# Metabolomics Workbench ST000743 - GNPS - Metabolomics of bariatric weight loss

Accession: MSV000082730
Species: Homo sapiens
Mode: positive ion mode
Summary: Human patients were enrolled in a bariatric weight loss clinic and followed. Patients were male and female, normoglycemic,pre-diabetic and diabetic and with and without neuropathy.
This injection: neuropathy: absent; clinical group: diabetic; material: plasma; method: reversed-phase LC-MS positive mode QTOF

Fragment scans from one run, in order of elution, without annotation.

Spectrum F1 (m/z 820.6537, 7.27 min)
184.0731=23.8
762.6010=100.0
807.6339=7.4

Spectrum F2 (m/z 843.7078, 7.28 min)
184.0725=16.2
785.6512=100.0
843.6954=40.5

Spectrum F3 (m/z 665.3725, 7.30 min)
215.1446=9.9
271.2024=6.8
279.1120=6.3
335.1751=4.9
361.0989=4.9
511.2056=7.0
567.2643=37.9
605.3181=57.0
623.3277=100.0
665.3730=39.1

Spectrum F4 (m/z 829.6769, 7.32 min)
184.0726=15.9
185.0710=1.0
385.2719=3.1
386.2688=2.1
386.2872=1.3
445.3171=1.9
688.5723=3.0
770.6102=1.3
771.6121=4.7
829.6776=100.0

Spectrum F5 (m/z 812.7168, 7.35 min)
124.9995=4.9
184.0728=100.0
185.0757=29.5
794.6619=13.9
810.0735=8.2

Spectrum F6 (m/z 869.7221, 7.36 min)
184.0729=14.9
811.5919=4.2
811.6703=100.0
869.7220=15.3

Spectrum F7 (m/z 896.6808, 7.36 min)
184.0724=7.6
811.6713=2.0
838.6336=100.0
896.6833=40.7

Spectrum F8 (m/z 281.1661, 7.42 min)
121.0280=4.5
122.0319=3.9
123.0342=3.4
149.0229=54.8
150.0263=75.0
151.0278=100.0
205.0869=3.4
206.0873=8.0
207.0907=18.9
281.1653=25.7

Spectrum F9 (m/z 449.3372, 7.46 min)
59.0628=46.9
389.7815=1.0
410.2886=1.1
410.3010=2.0
419.3108=13.7
419.8095=1.6
449.3383=100.0

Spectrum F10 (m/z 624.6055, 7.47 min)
59.0616=10.0
88.1092=1.3
221.0803=3.1
250.2622=4.4
282.2866=2.4
295.2257=3.6
589.5008=18.8
606.5945=5.2
607.5091=1.7
624.6060=100.0

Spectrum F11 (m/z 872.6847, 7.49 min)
184.0724=10.2
814.6337=100.0

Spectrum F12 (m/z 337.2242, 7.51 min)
59.0627=100.0
201.0494=2.1
279.0955=9.0

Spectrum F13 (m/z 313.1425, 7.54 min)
57.0713=12.7
71.0879=6.9
81.0738=3.7
91.0544=73.4
109.1003=4.1
149.0226=100.0
152.0662=2.5
205.0892=43.5
296.1917=8.9
313.1446=55.8

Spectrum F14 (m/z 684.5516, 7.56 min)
339.2913=29.0
498.2849=6.3
499.2804=7.0
537.4922=5.6
554.3311=7.5
555.3416=8.9
610.4123=12.3
611.4066=28.0
667.4654=100.0
684.5612=83.2

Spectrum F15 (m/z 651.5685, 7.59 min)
59.0618=15.2
265.2763=4.9
615.5568=9.0
633.5685=7.6
633.6032=9.1
633.6306=9.1
634.5956=6.1
651.5620=100.0

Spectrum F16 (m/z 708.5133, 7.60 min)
439.2009=2.7
495.2625=8.9
551.3255=10.6
607.3916=19.8
663.4510=44.7
706.2439=0.9
708.5092=100.0

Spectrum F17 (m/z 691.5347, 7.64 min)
301.1412=14.0
413.2653=37.0
689.3266=1.0
691.5317=100.0

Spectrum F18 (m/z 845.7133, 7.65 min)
184.0727=19.4
787.5954=6.6
787.6678=100.0
845.7111=48.7

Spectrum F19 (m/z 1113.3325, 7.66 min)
59.0622=2.4
835.6924=13.3
1113.3424=100.0

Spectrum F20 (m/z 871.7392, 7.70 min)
184.0730=14.2
813.6858=100.0
871.7380=16.7

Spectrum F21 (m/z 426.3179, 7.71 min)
93.0718=8.0
162.9457=73.0
222.0140=14.0
222.0252=9.3
240.0297=11.8
264.2686=100.0
307.2012=9.1
402.3023=17.4
417.3177=90.2
417.8241=8.5

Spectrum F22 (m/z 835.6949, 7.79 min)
652.6016=54.5
776.5953=100.0
833.0006=3.0

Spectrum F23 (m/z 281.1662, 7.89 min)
121.0291=3.4
122.0319=3.2
123.0328=2.5
149.0232=53.8
150.0263=81.2
151.0281=100.0
205.0859=3.7
206.0897=7.9
207.0914=19.2
281.1658=27.8

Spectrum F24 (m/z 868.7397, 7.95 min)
184.0729=17.3
630.6219=3.2
792.6582=5.2
808.7001=8.3
809.5916=3.5
810.6044=100.0
823.6793=5.1
838.6594=7.7
839.1523=3.7
868.7379=55.8

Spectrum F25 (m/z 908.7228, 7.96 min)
184.0733=6.2
764.6003=2.6
823.6700=8.5
850.6691=100.0
908.7187=24.9

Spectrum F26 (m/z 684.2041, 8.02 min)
147.0648=1.1
207.0333=2.1
221.0834=4.2
266.9978=2.4
281.0502=2.7
341.0178=15.6
355.0690=8.8
400.9890=1.9
429.0890=25.8
684.2041=100.0

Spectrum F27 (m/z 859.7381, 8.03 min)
184.0722=15.9
801.6846=100.0
859.7273=26.9

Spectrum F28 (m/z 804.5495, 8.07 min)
184.0722=33.9
185.0751=10.2
186.0779=5.5
283.2640=1.4
413.2670=11.1
414.2704=12.0
621.4854=9.5
745.4772=10.6
804.5505=100.0

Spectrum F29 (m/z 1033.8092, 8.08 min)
413.2658=29.0
642.5794=8.2
643.5293=100.0
1033.8180=60.0

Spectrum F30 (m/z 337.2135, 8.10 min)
59.0627=100.0
337.2133=68.2
